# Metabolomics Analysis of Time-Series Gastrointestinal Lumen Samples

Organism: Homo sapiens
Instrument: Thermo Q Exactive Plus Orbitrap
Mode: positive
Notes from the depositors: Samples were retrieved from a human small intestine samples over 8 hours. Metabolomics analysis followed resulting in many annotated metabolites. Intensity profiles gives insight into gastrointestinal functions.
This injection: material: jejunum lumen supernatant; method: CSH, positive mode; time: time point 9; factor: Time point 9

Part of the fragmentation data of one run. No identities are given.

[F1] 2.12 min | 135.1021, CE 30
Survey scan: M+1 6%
82.6863: 100%

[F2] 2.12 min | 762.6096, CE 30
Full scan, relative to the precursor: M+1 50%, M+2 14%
201.0582: 100%;
293.7914: 56%;
368.9334: 52%

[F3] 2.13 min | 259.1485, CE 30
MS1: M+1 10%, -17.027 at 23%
174.0394: 100%;
120.0269: 94%;
93.0122: 87%;
247.8563: 86%

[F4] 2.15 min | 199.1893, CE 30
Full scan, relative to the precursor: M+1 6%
199.1895: 100%;
74.0966: 1%

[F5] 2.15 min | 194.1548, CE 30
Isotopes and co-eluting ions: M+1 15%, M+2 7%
194.1547: 100%;
135.0446: 5%;
98.0603: 1%

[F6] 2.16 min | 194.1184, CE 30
194.1208: 100%;
135.0446: 42%;
98.0601: 7%

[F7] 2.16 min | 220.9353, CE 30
90.9770: 100%

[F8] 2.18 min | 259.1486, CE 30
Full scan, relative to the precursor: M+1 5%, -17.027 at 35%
103.1966: 100%;
72.9148: 94%;
234.9614: 92%;
100.5296: 84%;
135.5259: 82%;
174.4749: 80%

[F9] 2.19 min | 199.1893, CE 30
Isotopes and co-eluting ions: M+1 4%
199.1894: 100%;
74.0967: 1%;
83.0858: 1%

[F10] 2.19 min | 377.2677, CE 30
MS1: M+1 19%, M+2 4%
377.2677: 100%;
201.7935: 1%

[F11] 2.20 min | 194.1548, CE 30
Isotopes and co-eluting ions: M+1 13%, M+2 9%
194.1547: 100%;
135.0446: 5%;
98.0603: 1%

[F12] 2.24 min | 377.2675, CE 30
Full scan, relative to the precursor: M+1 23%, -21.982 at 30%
377.2675: 100%

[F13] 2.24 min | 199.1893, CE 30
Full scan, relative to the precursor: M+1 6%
199.1895: 100%;
74.0967: 1%

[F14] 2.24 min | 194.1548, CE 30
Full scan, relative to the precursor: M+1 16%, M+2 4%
194.1547: 100%;
135.0445: 6%;
98.0603: 1%

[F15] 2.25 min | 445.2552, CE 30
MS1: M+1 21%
377.2677: 100%;
90.9767: 19%;
184.9650: 4%;
173.1875: 4%

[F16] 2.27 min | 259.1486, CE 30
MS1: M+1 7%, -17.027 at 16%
201.0585: 100%

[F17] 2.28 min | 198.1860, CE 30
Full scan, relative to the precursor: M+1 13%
198.1861: 100%;
83.0856: 1%;
97.1014: 1%

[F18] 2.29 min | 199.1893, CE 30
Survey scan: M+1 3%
199.1895: 100%;
74.0966: 1%

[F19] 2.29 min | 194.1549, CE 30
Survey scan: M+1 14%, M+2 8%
194.1547: 100%;
135.0446: 6%;
98.0600: 1%

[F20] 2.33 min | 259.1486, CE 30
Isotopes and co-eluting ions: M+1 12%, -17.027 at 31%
202.5395: 100%;
103.6220: 66%;
74.9725: 55%;
125.2689: 51%

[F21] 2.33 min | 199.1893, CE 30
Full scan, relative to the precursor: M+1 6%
199.1895: 100%;
74.0967: 1%

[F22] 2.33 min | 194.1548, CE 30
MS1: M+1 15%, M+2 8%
194.1547: 100%;
135.0445: 6%;
98.0604: 1%

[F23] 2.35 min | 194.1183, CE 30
194.1203: 100%;
135.0445: 42%;
98.0604: 7%

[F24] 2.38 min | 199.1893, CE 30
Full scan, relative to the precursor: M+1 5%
199.1894: 100%;
83.0858: 1%;
74.0968: 1%

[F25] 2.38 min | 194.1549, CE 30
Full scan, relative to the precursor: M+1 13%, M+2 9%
194.1546: 100%;
135.0445: 5%;
98.0602: 1%

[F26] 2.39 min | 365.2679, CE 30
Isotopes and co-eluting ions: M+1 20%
365.2675: 100%;
202.5374: 3%;
179.0872: 3%;
129.9936: 3%;
86.4528: 3%;
98.3939: 2%

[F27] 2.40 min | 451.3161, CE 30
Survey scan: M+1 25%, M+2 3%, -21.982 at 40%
451.3159: 100%;
80.9482: 1%;
405.9761: 1%

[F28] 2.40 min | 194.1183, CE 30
194.1206: 100%;
135.0445: 38%;
98.0603: 7%

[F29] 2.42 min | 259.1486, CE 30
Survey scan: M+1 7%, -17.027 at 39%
146.9887: 100%;
209.4358: 97%;
122.0373: 97%

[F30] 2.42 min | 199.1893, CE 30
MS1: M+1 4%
199.1895: 100%;
74.0967: 1%

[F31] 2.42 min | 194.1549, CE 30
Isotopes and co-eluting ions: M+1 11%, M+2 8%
194.1546: 100%;
135.0445: 6%;
98.0602: 1%

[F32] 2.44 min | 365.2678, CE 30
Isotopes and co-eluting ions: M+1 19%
365.2674: 100%;
201.5355: 9%;
129.2302: 4%;
110.7541: 4%;
90.5334: 4%

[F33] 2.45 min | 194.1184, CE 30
194.1206: 100%;
135.0445: 38%;
98.0603: 8%

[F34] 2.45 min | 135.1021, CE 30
86.6095: 100%

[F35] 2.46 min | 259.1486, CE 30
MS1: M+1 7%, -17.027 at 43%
80.9485: 100%;
208.2177: 89%;
165.9512: 80%;
143.8203: 77%

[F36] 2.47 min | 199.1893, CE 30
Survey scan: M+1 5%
199.1895: 100%;
74.0966: 1%

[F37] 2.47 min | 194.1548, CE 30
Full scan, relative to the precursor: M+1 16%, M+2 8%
194.1547: 100%;
135.0445: 5%;
98.0603: 1%

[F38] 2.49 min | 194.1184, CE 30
194.1204: 100%;
135.0446: 41%

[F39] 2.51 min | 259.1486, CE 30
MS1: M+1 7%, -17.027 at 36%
154.7542: 100%;
163.5932: 97%;
224.8395: 95%

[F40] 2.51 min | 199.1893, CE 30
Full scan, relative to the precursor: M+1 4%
199.1894: 100%;
74.0965: 1%
